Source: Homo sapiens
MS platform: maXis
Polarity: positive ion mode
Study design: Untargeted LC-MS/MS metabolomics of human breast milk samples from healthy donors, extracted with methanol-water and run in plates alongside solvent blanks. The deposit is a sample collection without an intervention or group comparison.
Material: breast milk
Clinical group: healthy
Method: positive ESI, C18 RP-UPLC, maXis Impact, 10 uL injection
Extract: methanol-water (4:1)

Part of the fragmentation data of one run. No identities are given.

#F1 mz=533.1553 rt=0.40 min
381.0706 9
364.0939 4
363.0991 5
362.0978 100
354.1016 3
353.0921 46
344.0912 14
332.0848 7
321.0486 16
281.0689 25
279.0395 9
272.0662 49
263.0603 35
261.0259 9
251.0573 4
242.0564 4
219.0181 3
200.0450 29
191.0386 41
182.0337 19

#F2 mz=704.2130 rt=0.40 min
366.1088 6
365.1054 100
362.0973 22
353.0916 3
325.1126 4
163.0603 10
145.0500 3

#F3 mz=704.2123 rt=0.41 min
366.1086 7
365.1056 100
362.0967 22
353.0897 4
325.1129 4
163.0605 12
145.0496 3

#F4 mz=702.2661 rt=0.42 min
365.1070 11
363.0987 5
362.0959 100
353.0905 9
343.1268 5
326.1163 3
325.1131 18
281.0714 6
272.0655 7
164.0638 4
163.0598 52
145.0490 14
127.0388 5

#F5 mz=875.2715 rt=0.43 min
533.1544 11
364.0917 3
363.0981 8
362.0970 100

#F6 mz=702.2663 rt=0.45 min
365.1056 11
363.0991 7
362.0971 100
353.0914 16
344.0844 3
343.1249 6
326.1176 4
325.1124 15
281.0710 5
272.0658 9
164.0620 4
163.0604 51
145.0494 13
127.0399 3

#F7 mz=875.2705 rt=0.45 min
533.6528 5
533.1562 12
363.0997 7
362.0970 100
353.0913 5

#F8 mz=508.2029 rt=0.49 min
365.1075 21
167.0898 4
166.0859 75
149.0615 9
145.0491 4
121.0845 6
120.0811 100
107.0487 6
103.0577 4

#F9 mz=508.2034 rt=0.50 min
365.1053 11
168.0675 4
167.0890 6
166.0855 74
149.0592 3
145.0480 4
138.0561 3
131.0505 4
121.0826 5
120.0810 100

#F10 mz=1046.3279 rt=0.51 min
534.1636 7
533.6588 17
533.1552 49
366.1341 4
366.1135 4
365.1045 18
363.1003 11
362.0976 100
360.1523 3
343.1248 4
325.1126 10
163.0611 5

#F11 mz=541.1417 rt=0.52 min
397.0416 46
381.0331 7
379.0315 26
369.0845 10
338.0251 8
337.0212 25
319.0142 8
307.0133 13
301.0031 9
295.0132 25
288.9933 7
280.0513 19
279.0382 7
278.0031 16
277.0031 100
275.0067 8
271.0476 8
253.0372 10
234.9859 12
198.9711 8
163.0649 8
145.0522 9

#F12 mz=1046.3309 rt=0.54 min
534.1603 7
533.6572 16
533.1538 44
366.1391 6
365.1058 21
363.0978 6
362.0975 100
343.1219 5
325.1149 9
163.0592 3

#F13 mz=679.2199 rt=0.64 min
366.1067 12
365.1062 100
338.1062 3
337.1045 11

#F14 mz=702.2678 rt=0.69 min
365.1041 19
363.1014 8
362.0982 100
353.0945 20
343.1193 5
325.1162 12
281.0731 5
272.0674 7
263.0618 5
164.0668 3
163.0605 32
146.0528 3
145.0498 9
127.0390 3

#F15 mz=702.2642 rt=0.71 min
365.1068 25
363.1011 7
362.0973 100
353.0904 13
343.1200 4
325.1149 12
281.0717 5
272.0643 14
263.0583 3
191.0381 4
163.0601 32
145.0505 13
127.0402 8
85.0285 4

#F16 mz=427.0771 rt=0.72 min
365.1097 12
312.9289 7
297.0479 8
280.0380 7
279.0388 100
272.0635 7
263.0685 7
262.0331 9
261.0272 96
237.0356 15
219.0220 14
217.9954 9
207.0123 12
202.0134 9
201.0059 8
191.0396 22
189.0098 21
185.0101 8
182.0285 7
174.0436 11
170.9972 21
152.0291 8

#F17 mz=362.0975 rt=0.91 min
353.0888 36
286.9317 33
281.0737 32
280.9690 42
279.0546 63
272.0679 43
261.0289 49
237.0270 44
231.0163 32
222.0348 32
219.0181 33
213.0057 38
191.0364 100
185.0383 42
178.0029 39
164.9199 37
163.0754 44
161.0157 34
147.0304 34
105.0330 73
97.0282 45
85.0319 47

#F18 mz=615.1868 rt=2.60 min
371.0699 4
339.1085 6
338.1073 18
337.1052 100
301.0705 14

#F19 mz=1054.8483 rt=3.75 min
1052.5107 7
979.4644 10
979.1341 13
978.8069 11
940.7560 9
940.0885 13
939.7922 10
926.4866 7
909.7972 8
907.7132 8
845.7041 7
840.3732 7
802.3536 8
774.6671 11
774.3446 11
637.8059 8
485.7294 6
232.0971 7
228.1718 100
211.1441 31
203.0695 9
183.1511 25

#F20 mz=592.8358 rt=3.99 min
582.3627 36
507.2260 20
444.2417 35
416.2455 12
341.1456 19
339.1993 19
296.1696 14
285.1995 15
245.1675 12
245.1299 25
244.1643 41
227.1240 18
226.1184 100
217.1337 33
214.1308 14
198.1232 28
197.1271 16
197.1047 17
185.0918 19
171.1132 19
129.1028 21
120.0800 34

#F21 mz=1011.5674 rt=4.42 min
925.4877 27
917.8532 19
889.5424 20
883.5068 31
830.4908 33
829.9825 22
770.4225 30
566.3303 47
480.3184 22
453.2434 32
411.2396 22
410.2374 28
368.2387 28
367.2338 56
318.1821 19
268.1664 42
248.1606 21
226.1194 100
211.1456 22
205.0975 38
197.1280 28
169.0969 48

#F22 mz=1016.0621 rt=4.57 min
973.5314 39
973.2848 40
862.4792 54
572.8282 47
572.3298 39
566.3293 31
509.3083 56
448.2296 40
426.2396 39
396.2242 62
325.1906 100
282.1784 40
268.1626 38
252.1087 34
226.1184 31
211.1432 45
205.1186 31
197.1292 77
183.1524 52
171.1124 46
169.1334 97
143.1205 44

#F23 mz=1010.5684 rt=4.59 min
862.4818 43
729.4018 64
622.3942 58
577.3102 30
572.8355 36
572.3287 55
566.3325 30
509.3094 63
426.2379 57
396.2254 83
325.1865 78
298.1777 46
282.1835 38
280.1663 54
268.1664 30
230.1127 46
211.1448 50
205.1199 52
197.1290 70
183.1484 38
169.1331 100
136.0767 48

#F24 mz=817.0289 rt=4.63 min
787.9354 17
776.4653 18
663.3737 19
564.3118 21
453.2410 31
437.2197 31
354.1734 23
340.1874 24
325.1882 19
268.1633 24
252.1107 19
240.1386 22
226.1188 100
217.1348 20
211.1441 45
198.1269 19
185.1657 53
183.1482 75
169.1322 24
136.0755 36
115.0870 36
110.0730 25

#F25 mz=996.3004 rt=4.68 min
873.4105 25
776.4583 31
578.3049 34
566.3345 33
480.3159 35
473.2388 42
410.2386 49
344.2027 25
340.1630 62
339.2371 29
318.1445 32
299.2081 25
282.1777 28
268.1644 40
261.1233 32
245.1299 37
226.1174 100
217.1332 27
211.1456 81
183.1516 54
169.1001 27
136.0762 30

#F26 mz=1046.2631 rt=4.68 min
889.5474 39
884.5112 30
883.5042 54
830.4915 28
829.9841 37
770.4208 42
682.3642 27
622.3633 28
584.8074 38
584.3101 54
566.3288 50
565.2929 24
453.2427 34
410.2394 34
367.2355 48
318.1839 30
268.1650 68
244.1693 49
226.1181 100
211.1443 28
183.1507 23
169.0973 57

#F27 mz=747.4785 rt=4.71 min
677.3961 24
480.3223 27
473.2487 23
453.2461 25
339.2038 35
318.1446 29
282.1828 27
268.1670 35
261.1199 32
246.1366 22
245.1277 44
240.1356 27
227.1034 29
226.1199 100
217.1314 24
211.1449 72
198.1230 28
183.1494 34
169.0990 34
136.0754 56
120.0830 42
115.0867 30

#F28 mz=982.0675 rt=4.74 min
973.5024 18
889.5428 18
776.4601 22
649.9985 21
578.2935 23
480.3230 20
473.2395 40
465.2078 30
436.2530 27
410.2368 40
367.2339 19
344.1958 21
340.1616 38
324.2263 23
268.1667 35
245.1283 28
226.1169 100
217.1336 25
211.1453 51
183.1489 56
169.0963 34
136.0756 34

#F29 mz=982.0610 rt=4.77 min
974.0102 20
973.4902 21
677.3983 21
566.3172 28
473.2386 48
465.2060 20
410.2396 38
367.2291 22
339.2024 29
318.1437 21
282.1808 22
268.1656 31
261.1284 23
245.1300 38
227.0997 24
226.1175 100
217.1359 22
211.1425 54
198.1237 34
183.1494 62
169.1017 24
136.0746 22

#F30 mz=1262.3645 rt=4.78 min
1072.5568 30
1072.0626 51
1071.5581 67
973.9987 28
566.3310 39
480.3192 28
473.2371 24
465.2178 27
453.2433 27
410.2374 35
367.2324 41
340.1656 23
324.2292 23
318.1470 32
282.1816 29
268.1661 57
245.1304 23
226.1184 100
217.1350 26
211.1436 58
183.1494 45
169.0985 39

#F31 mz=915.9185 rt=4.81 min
890.0719 18
453.2497 22
410.2346 24
367.2354 32
354.1784 21
340.1801 26
283.1320 19
282.1799 23
268.1629 19
245.1299 26
233.1272 21
227.1207 20
227.1008 24
226.1188 100
217.1350 19
211.1469 48
198.1248 30
183.1494 66
169.0975 30
136.0751 34
129.1013 22
115.0836 19

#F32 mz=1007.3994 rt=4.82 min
889.5499 25
677.4009 26
636.2965 26
584.3016 30
578.2947 25
566.3254 32
473.2348 37
453.2428 24
410.2379 32
367.2317 39
344.1952 29
340.1645 40
318.1468 26
268.1652 32
245.1270 25
227.1108 25
226.1184 100
217.1342 37
211.1457 35
198.1235 42
183.1493 55
169.0966 36

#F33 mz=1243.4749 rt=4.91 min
1168.6155 27
1167.6119 43
1126.6340 24
889.5486 30
776.4604 23
682.3636 32
584.8117 52
584.3011 41
566.3250 35
473.2394 34
465.2096 48
453.2473 41
437.2221 33
410.2379 50
367.2361 36
340.1632 50
318.1454 52
268.1647 57
244.1671 32
226.1187 100
211.1458 66
183.1500 41

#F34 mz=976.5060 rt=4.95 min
697.3757 12
624.3719 13
598.3116 12
511.2822 17
507.2200 20
436.2578 20
408.2636 14
366.1404 16
356.1918 14
354.1765 16
339.1978 15
327.1611 12
323.1711 29
245.1292 24
226.1186 100
211.1429 39
199.1056 12
198.1252 25
183.1508 38
169.1329 13
115.0890 17
101.0721 13

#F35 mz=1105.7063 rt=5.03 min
946.5261 11
776.4604 15
663.4187 12
624.3741 13
578.3001 13
473.2390 16
453.2461 16
436.2552 23
410.2420 17
367.2346 14
354.1730 13
327.1648 15
323.1744 15
268.1667 26
261.1255 11
227.1174 17
226.1188 100
211.1452 49
198.1241 22
183.1479 38
136.0758 18
110.0715 17

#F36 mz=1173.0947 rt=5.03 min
1143.6564 19
1059.6106 16
905.4895 15
893.9787 16
753.4432 27
640.8781 17
640.3736 32
624.3712 22
598.2994 22
511.2897 16
507.2296 19
453.2513 17
436.2528 35
354.1724 19
327.1690 16
323.1702 32
226.1554 24
226.1182 100
211.1442 42
198.1253 16
183.1479 49
136.0749 16

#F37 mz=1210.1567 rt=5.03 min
1143.6564 24
862.4736 19
624.3718 25
572.3233 17
566.3201 23
480.3170 20
453.2471 42
436.2554 38
410.2393 24
367.2330 32
340.1594 17
339.2056 17
327.1681 18
323.1711 33
268.1631 18
261.1222 18
245.1313 20
233.1236 22
226.1176 100
211.1439 51
198.1248 35
183.1481 49

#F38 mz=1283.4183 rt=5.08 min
1280.1698 16
1279.9865 17
1143.6469 16
1059.6158 17
640.8837 15
640.3783 20
624.3672 33
598.3003 39
511.2868 18
470.2431 21
437.2524 16
436.2541 57
410.2339 17
408.2594 24
327.1687 21
323.1707 37
227.1209 19
226.1515 19
226.1187 100
211.1456 53
198.1237 17
183.1493 38

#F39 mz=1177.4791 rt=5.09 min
1143.6614 13
1059.6228 12
905.4791 9
719.3850 9
624.3621 16
598.3047 22
511.2844 17
507.2214 11
470.2409 11
436.2554 29
354.1742 8
341.1824 27
340.1592 10
327.1675 13
325.2307 9
323.1678 19
309.1582 11
227.1190 17
226.1188 100
211.1441 32
198.1221 26
183.1501 26

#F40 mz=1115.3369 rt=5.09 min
1059.6178 16
946.5288 15
624.3749 18
598.3045 19
473.2426 19
453.2431 21
410.2374 20
367.2309 21
354.1768 16
340.1642 22
339.2012 19
327.1673 26
324.2265 16
323.1688 28
268.1657 22
245.1266 18
227.1198 20
226.1196 100
211.1428 44
198.1229 27
183.1495 38
136.0750 19

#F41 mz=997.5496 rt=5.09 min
946.5274 14
697.3668 22
624.3685 22
598.3035 12
533.3052 13
511.2844 24
507.2244 17
453.2394 16
437.2618 13
436.2546 23
354.1784 22
327.1662 15
323.1690 27
243.1445 15
227.1189 13
226.1566 14
226.1188 100
212.1449 14
211.1427 38
198.1251 16
183.1478 40
129.1036 11

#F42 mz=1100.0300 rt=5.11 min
624.3610 29
598.3126 17
552.3247 15
511.2878 22
473.2435 16
470.2370 14
453.2398 25
436.2541 47
410.2350 15
408.2567 17
354.1768 22
340.1590 15
339.2040 33
327.1630 17
323.1723 30
318.1436 15
268.1666 15
233.1287 15
226.1187 100
211.1425 40
198.1247 40
183.1487 62

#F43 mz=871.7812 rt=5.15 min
812.4471 19
640.3828 18
507.2207 16
453.2446 24
436.2526 17
410.2450 17
354.1741 27
327.1692 16
325.1857 20
268.1617 15
245.1295 18
233.1292 18
227.1128 17
226.1201 100
211.1435 43
209.0930 16
198.1226 37
197.1307 22
183.1483 63
169.1332 23
136.0750 25
115.0864 20

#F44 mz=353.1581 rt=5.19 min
353.1558 100
335.0457 6
334.2862 6
331.1058 5
331.0048 7
311.1926 6
295.1001 6
294.9321 7
281.1408 6
267.1300 15
252.9826 9
241.1554 6
237.1006 12
228.9095 6
219.0944 5
199.0658 7
197.0464 7
157.1090 6
155.0073 8
113.0582 8
106.9600 6
98.9861 6

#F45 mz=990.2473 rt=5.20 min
862.4780 19
753.4403 15
697.3683 18
640.3767 25
624.3680 28
598.2990 21
511.2889 20
453.2448 20
436.2576 26
354.1783 27
339.2025 16
327.1674 16
323.1721 33
226.1533 20
226.1195 100
211.1452 61
198.1235 17
197.1286 15
183.1497 62
181.0975 14
129.1027 14
110.0726 16

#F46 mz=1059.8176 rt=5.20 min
662.4190 18
598.2978 32
552.3225 17
511.2826 16
507.2333 18
473.2362 17
453.2455 22
436.2619 19
367.2371 16
354.1789 18
324.2285 17
252.1112 21
245.1295 22
226.1176 100
217.1348 21
211.1449 39
198.1252 41
197.1295 31
183.1485 41
169.1347 23
129.1020 25
110.0718 24

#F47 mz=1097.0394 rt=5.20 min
1060.5785 20
1059.6171 25
624.3729 43
598.2972 23
511.2928 24
507.2238 20
437.2553 30
436.2599 33
399.2189 25
381.2135 28
354.1772 19
323.1719 34
309.1502 21
286.1405 47
268.1319 46
226.1530 42
226.1206 97
211.1432 64
198.1249 28
185.0924 19
183.1494 100
136.0726 20

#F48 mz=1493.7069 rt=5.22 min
1293.0531 22
1292.7019 21
1143.6442 18
1059.6171 28
862.4754 19
624.3691 27
599.2960 17
598.3030 24
511.2859 21
507.2201 24
440.2488 20
437.2559 17
436.2549 65
408.2572 19
399.2219 58
381.2147 42
323.1720 31
286.1402 54
268.1294 37
226.1206 100
211.1436 26
183.1499 37

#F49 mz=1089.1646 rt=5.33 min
697.3725 14
624.3699 32
598.2991 16
552.3156 14
533.3025 16
512.2872 15
511.2830 15
507.2203 20
453.2449 25
440.2492 17
436.2568 43
382.2104 15
381.2165 32
323.1721 18
286.1371 25
282.1808 15
268.1281 21
227.1218 16
226.1195 100
211.1457 46
183.1497 51
115.0867 20

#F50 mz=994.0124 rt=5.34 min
905.4940 16
663.4221 16
453.2491 24
452.2856 15
408.2679 15
354.1803 41
339.2009 20
324.2281 19
323.1767 22
309.1555 23
260.1087 18
240.0975 15
233.1317 25
227.1244 20
226.1538 22
226.1179 100
217.1352 15
211.1477 59
198.1246 30
183.1493 58
169.0964 16
115.0885 22

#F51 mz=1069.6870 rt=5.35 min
624.3677 17
598.2994 15
578.2910 10
511.2931 12
453.2462 15
448.2254 13
436.2562 26
410.2391 10
354.1768 20
339.1996 13
327.1717 13
323.1685 20
268.1617 16
245.1312 12
227.1258 10
226.1196 100
217.1339 12
211.1440 25
198.1248 15
183.1493 36
169.1326 13
110.0731 11

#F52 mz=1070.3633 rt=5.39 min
946.5315 18
862.4684 16
697.3691 23
641.3720 16
624.3679 19
511.2874 20
470.2458 22
453.2387 21
436.2556 37
408.2516 16
354.1769 27
327.1678 22
323.1758 30
282.1795 23
257.1319 20
227.1199 18
226.1190 100
211.1449 37
197.1291 17
183.1500 49
169.1340 31
129.1015 16

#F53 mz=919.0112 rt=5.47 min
640.3774 18
533.2992 15
511.2842 19
507.2260 14
452.2866 13
436.2589 18
354.1770 23
323.1693 28
295.1812 16
257.1234 14
245.1266 14
226.1534 14
226.1185 100
217.1318 16
211.1433 40
198.1259 20
197.1273 19
183.1494 24
169.1338 25
129.1025 14
115.0889 19
101.0720 17

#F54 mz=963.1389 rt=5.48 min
889.5353 12
889.4900 12
764.9290 12
578.2968 21
519.2637 13
511.2744 15
479.2531 13
473.2372 12
467.2467 12
465.2092 13
340.1936 19
339.1711 14
325.1825 15
323.1678 19
309.1596 15
268.1571 13
226.1543 24
226.1190 100
211.1471 40
183.1481 59
136.0743 15
129.1037 12

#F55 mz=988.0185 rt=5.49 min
863.4886 16
697.3689 15
641.3773 15
640.8833 16
624.3788 33
511.2983 19
436.2574 33
354.1734 18
323.1727 21
309.1571 15
282.1828 16
280.1650 16
268.1636 23
252.1079 18
226.1563 24
226.1182 100
212.1396 15
211.1444 37
200.1411 16
198.1300 28
183.1494 51
136.0743 21

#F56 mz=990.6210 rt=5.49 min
862.4753 28
753.4334 23
640.3809 30
624.3721 28
574.8346 17
511.2821 18
509.3156 17
507.2372 18
470.2381 18
453.2438 29
452.2904 21
440.2559 20
436.2546 24
354.1805 26
339.2042 23
323.1732 22
226.1184 100
211.1441 48
198.1258 17
183.1486 51
181.0965 20
115.0879 24

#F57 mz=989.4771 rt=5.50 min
666.3731 19
640.8848 26
624.3685 35
511.2823 42
485.2778 19
470.2541 31
452.2825 18
436.2557 35
421.2823 22
354.1778 23
328.1801 19
327.1672 24
326.1771 18
257.1213 19
243.1445 27
233.1274 21
226.1531 34
226.1181 100
211.1467 67
198.1250 26
184.1528 21
183.1494 43

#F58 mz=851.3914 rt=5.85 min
705.0015 9
695.3965 8
622.0178 8
601.3489 7
593.9376 8
540.3052 7
524.3271 8
485.2601 8
471.2437 9
470.1345 8
439.1904 16
438.2507 8
438.1941 17
437.1912 100
410.2621 9
259.9539 8
226.1276 11
197.1277 8
183.1179 8
167.0262 9
151.0099 7
129.1016 16

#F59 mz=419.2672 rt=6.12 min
283.1422 11
267.1324 3
266.1367 12
265.1314 100
247.1211 76
229.1124 17
211.1033 7

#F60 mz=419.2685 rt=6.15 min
419.2709 4
383.1748 6
375.2065 5
358.9750 5
322.1577 4
321.9487 4
306.9261 5
285.0579 5
283.1439 10
274.9545 4
266.1387 8
265.1316 100
256.9734 4
247.1222 43
229.1106 21
212.1003 10
211.1012 4
193.0721 6
139.0581 6
133.0621 4
119.0012 4
105.0715 7
